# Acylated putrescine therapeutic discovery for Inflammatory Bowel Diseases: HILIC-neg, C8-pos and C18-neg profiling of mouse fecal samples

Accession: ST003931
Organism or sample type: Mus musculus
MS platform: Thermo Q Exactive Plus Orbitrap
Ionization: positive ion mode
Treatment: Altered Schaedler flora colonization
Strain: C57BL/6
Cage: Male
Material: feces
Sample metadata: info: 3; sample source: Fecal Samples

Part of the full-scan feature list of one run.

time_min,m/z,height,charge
8.13,546.485,2.5e5,1
8.13,843.616,2.3e5,-
8.14,636.719,1.0e6,2
8.14,597.448,7.5e5,-
8.14,554.512,6.0e5,1
8.14,479.406,4.9e5,-
8.14,474.451,4.7e5,1
8.14,695.256,3.0e5,2
8.14,751.226,3.0e5,-
8.15,560.503,7.5e5,1
8.15,842.947,5.4e5,3
8.15,598.451,2.9e5,-
8.15,435.380,2.8e5,-
8.15,749.889,1.3e6,-
8.15,750.558,1.1e6,-
8.15,625.462,7.6e5,2
8.15,636.970,6.3e5,-
8.15,827.938,5.7e5,3
8.15,536.503,5.3e5,1
8.15,576.459,4.3e5,1
8.15,455.408,3.1e5,1
8.15,430.425,2.6e5,-
8.16,567.176,8.3e5,-
8.16,582.485,2.3e5,-
8.16,786.570,3.2e5,-
8.17,415.393,1.2e6,1
8.17,432.419,4.2e5,1
8.17,684.500,3.3e5,-
8.17,828.941,2.7e5,-
8.17,437.374,1.4e6,1
8.17,575.502,1.2e6,1
8.17,566.925,7.8e5,2
8.17,835.531,6.2e5,1
8.17,684.750,2.9e5,-
8.18,857.513,3.1e5,1
8.18,556.671,3.0e5,-
8.18,625.713,9.3e5,2
8.18,567.678,3.2e5,-
8.18,735.882,1.1e6,-
8.18,615.208,5.1e5,-
